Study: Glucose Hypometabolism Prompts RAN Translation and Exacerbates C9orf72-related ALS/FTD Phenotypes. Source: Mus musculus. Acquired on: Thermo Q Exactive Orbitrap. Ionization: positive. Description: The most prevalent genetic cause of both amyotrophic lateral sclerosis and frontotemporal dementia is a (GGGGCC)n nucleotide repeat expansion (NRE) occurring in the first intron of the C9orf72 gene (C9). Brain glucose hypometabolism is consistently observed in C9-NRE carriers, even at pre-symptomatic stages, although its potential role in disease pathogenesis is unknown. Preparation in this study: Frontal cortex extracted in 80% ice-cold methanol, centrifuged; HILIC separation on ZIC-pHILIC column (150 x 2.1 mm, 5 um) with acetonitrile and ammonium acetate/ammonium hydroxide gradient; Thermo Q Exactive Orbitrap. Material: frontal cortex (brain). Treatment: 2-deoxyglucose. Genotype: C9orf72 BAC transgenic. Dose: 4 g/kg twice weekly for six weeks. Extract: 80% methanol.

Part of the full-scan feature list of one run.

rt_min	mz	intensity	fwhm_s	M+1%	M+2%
8.72	133.105	8.1e4	56	-	-
8.72	129.102	6.1e4	50	-	-
8.72	164.119	5.2e4	15	-	-
8.72	343.056	5.1e4	10	-	-
8.72	157.133	4.7e4	9	-	-
8.72	321.074	4.4e4	10	-	-
8.72	343.085	4.0e4	6	-	-
8.72	94.065	3.4e4	46	-	-
8.72	167.012	3.3e4	11	-	-
8.72	384.032	3.2e4	10	-	-
8.74	421.199	1.5e5	14	-	-
8.74	217.154	1.5e5	11	-	-
8.74	223.107	8.5e4	11	-	-
8.74	329.004	6.4e4	53	-	-
8.74	228.089	6.2e4	13	-	-
8.74	280.048	5.7e4	10	-	-
8.74	200.033	3.2e4	24	-	-
8.74	346.030	3.1e4	12	-	-
8.76	265.110	4.7e5	16	11	-
8.76	226.044	2.0e5	11	-	-
8.76	139.017	1.4e5	63	-	-
8.76	180.044	1.3e5	27	-	-
8.76	225.071	1.3e5	88	-	-
8.76	118.065	7.9e4	15	-	-
8.76	149.117	6.7e4	17	-	-
8.76	164.070	5.7e4	10	-	-
8.76	113.107	5.6e4	48	-	-
8.76	302.030	4.5e4	8	-	-
8.76	111.091	4.1e4	29	-	-
8.76	148.121	3.5e4	5	-	-
8.76	537.164	3.4e4	10	-	-
8.76	183.024	3.2e4	32	-	-
8.78	216.095	3.8e5	10	-	-
8.78	229.079	2.7e5	11	-	-
8.78	140.001	2.5e5	118	-	-
8.78	147.043	1.3e5	12	-	-
8.78	261.075	7.5e4	11	-	-
8.78	261.143	4.7e4	14	-	-
8.78	220.048	4.6e4	13	-	-
8.78	242.030	4.3e4	8	-	-
8.78	156.101	4.1e4	24	-	-
8.78	230.230	3.4e4	5	-	-
8.78	198.095	3.1e4	6	-	-
8.78	170.081	3.0e4	45	-	-
8.80	185.021	9.0e4	41	-	-
8.80	150.112	7.7e4	15	-	-
8.80	183.061	7.5e4	14	-	-
8.80	145.133	7.5e4	19	-	-
8.80	139.086	6.3e4	49	-	-
8.80	144.047	5.7e4	16	-	-
8.80	206.991	5.3e4	23	-	-
8.80	160.096	5.0e4	42	-	-
8.80	168.065	4.8e4	40	-	-
8.80	148.060	4.4e4	40	-	-
8.80	304.007	3.6e4	20	-	-
8.80	302.051	3.4e4	11	-	-
8.80	226.053	3.3e4	10	-	-
8.82	206.077	3.8e5	133	11	19
8.82	116.107	3.1e5	20	8	-
8.82	128.953	1.6e5	60	-	-
8.82	134.081	9.7e4	21	-	-
8.82	171.027	8.1e4	15	-	-
8.82	104.992	7.4e4	43	-	-
8.82	97.076	7.2e4	101	-	-
8.82	670.856	6.3e4	13	-	-
8.82	165.113	4.7e4	42	-	-
8.82	195.110	3.1e4	8	-	-
8.82	228.083	3.0e4	13	-	-
8.84	146.165	9.4e4	42	-	-
8.84	158.164	5.0e4	42	-	-
8.84	240.064	4.4e4	33	-	-
8.84	144.927	4.0e4	45	-	-
8.84	112.050	4.0e4	48	-	-
8.87	100.112	2.7e5	20	-	-
8.87	222.004	2.4e5	76	-	-
8.87	122.076	2.2e5	10	-	-
8.87	144.065	2.0e5	18	-	-
8.87	123.078	1.6e5	15	-	-
8.87	304.174	1.0e5	14	-	-
8.87	143.081	9.9e4	25	-	-
8.87	301.111	8.8e4	15	-	-
8.87	357.212	7.1e4	14	-	-
8.87	244.093	6.5e4	14	-	-
8.87	226.090	5.5e4	16	-	-
8.87	184.107	4.8e4	20	-	-
8.87	246.180	4.6e4	11	-	-
8.87	157.097	4.4e4	40	-	-
8.87	153.102	4.2e4	33	-	-
8.87	182.025	4.0e4	38	-	-
8.87	122.090	3.8e4	10	-	-
8.87	122.092	3.0e4	9	-	-
8.89	173.091	3.8e5	14	-	-
8.89	201.038	3.2e5	14	-	-
8.89	140.037	9.7e4	9	-	-
8.89	262.980	8.6e4	53	-	-
8.89	200.058	6.4e4	18	-	-
8.89	84.044	4.1e4	44	-	-
8.89	159.076	3.6e4	37	-	-
8.89	246.144	3.1e4	10	-	-
8.89	181.096	3.0e4	45	-	-
8.91	248.169	7.4e4	50	-	-
8.91	142.049	4.3e4	19	-	-
8.93	231.000	2.1e5	13	-	-
8.93	333.167	1.9e5	14	-	-
8.93	284.155	1.1e5	11	-	-
8.93	180.101	8.0e4	30	-	-
8.93	670.355	7.8e4	19	-	-
8.93	287.170	7.6e4	6	-	-
8.93	141.102	6.6e4	21	-	-
8.93	323.155	6.1e4	8	-	-
8.93	240.037	5.6e4	10	-	-
8.93	112.039	5.0e4	18	-	-
8.93	198.208	5.0e4	18	-	-
8.93	314.181	4.6e4	15	-	-
8.93	179.994	4.0e4	42	-	-
8.93	127.122	3.8e4	15	-	-
8.95	209.018	3.2e5	10	-	-
8.95	154.026	2.6e5	10	-	-
8.95	224.112	1.0e5	25	-	-
8.95	347.138	7.8e4	9	-	-
8.95	186.061	7.7e4	14	-	-
8.95	352.122	7.0e4	13	-	-
8.95	260.134	5.8e4	11	-	-
8.95	204.063	4.8e4	8	-	-
8.95	248.112	3.9e4	16	-	-
8.95	130.122	3.9e4	48	-	-
8.95	417.028	3.8e4	8	-	-
8.95	206.027	3.6e4	71	-	-
8.95	188.127	3.5e4	20	-	-
8.95	270.147	3.2e4	34	-	-
8.97	112.999	4.8e5	10	-	-
8.97	163.082	4.3e5	13	6	-
8.97	84.081	4.3e5	18	-	-
8.97	266.145	2.8e5	14	-	-
8.97	103.050	2.0e5	13	-	-
8.97	213.123	8.3e4	26	-	-
8.97	288.126	7.6e4	15	-	-
8.97	108.068	5.3e4	46	-	-
8.97	106.045	4.5e4	43	-	-
8.97	184.071	4.4e4	11	-	-
8.97	326.030	4.2e4	10	-	-
8.97	334.973	3.9e4	13	-	-
8.97	140.047	3.8e4	10	-	-
8.97	288.165	3.4e4	8	-	-
8.97	306.985	3.4e4	10	-	-
8.97	291.009	3.3e4	8	-	-
8.99	201.097	1.3e5	13	-	-
8.99	121.039	1.1e5	10	-	-
8.99	167.081	5.8e4	45	-	-
8.99	87.044	4.7e4	25	-	-
8.99	125.107	4.7e4	39	-	-
8.99	256.112	4.4e4	15	-	-
8.99	246.973	4.1e4	10	-	-
8.99	312.991	4.0e4	14	-	-
8.99	180.076	3.7e4	11	-	-
8.99	307.035	3.5e4	10	-	-
8.99	92.070	3.4e4	37	-	-
8.99	121.064	3.2e4	30	-	-
8.99	272.026	3.1e4	6	-	-
9.01	122.060	8.5e4	21	-	-
9.01	282.116	3.8e4	10	-	-
9.01	171.089	3.1e4	9	-	-
9.03	244.128	3.9e5	11	11	-
9.03	112.075	6.9e4	20	-	-
9.03	99.055	5.1e4	44	-	-
9.03	215.074	4.3e4	10	-	-
9.03	215.138	3.5e4	33	-	-
9.03	90.066	3.4e4	29	-	-
9.03	185.053	3.2e4	14	-	-
9.03	161.070	3.2e4	48	-	-
9.03	85.084	3.1e4	16	-	-
9.05	205.104	2.5e5	15	-	-
9.05	268.103	1.8e5	31	13	-
9.05	197.089	1.4e5	11	-	-
9.05	204.122	1.1e5	43	-	-
9.05	156.057	7.0e4	11	-	-
9.05	277.088	6.5e4	13	-	-
9.05	340.197	6.1e4	14	-	-
9.05	230.113	5.9e4	14	-	-
9.05	123.091	5.7e4	43	-	-
9.05	177.086	5.3e4	13	-	-
9.05	294.144	5.1e4	11	-	-
9.05	117.065	4.7e4	34	-	-
9.05	156.050	3.9e4	15	-	-
9.05	154.049	3.7e4	16	-	-
9.05	126.021	3.3e4	21	-	-
9.08	103.086	1.6e5	40	-	-
9.08	162.087	9.9e4	13	-	-
9.08	274.113	9.0e4	11	-	-
9.08	218.113	7.1e4	16	-	-
9.08	231.133	4.8e4	23	-	-
9.08	178.143	3.0e4	29	-	-
9.10	296.095	2.4e5	10	-	-
9.10	74.060	1.6e5	107	-	-
9.10	338.181	8.1e4	13	-	-
9.10	215.063	4.2e4	10	-	-
9.10	406.130	3.8e4	16	-	-
9.10	247.004	3.4e4	26	-	-
9.10	203.014	3.1e4	9	-	-
9.12	170.969	1.3e5	10	-	-
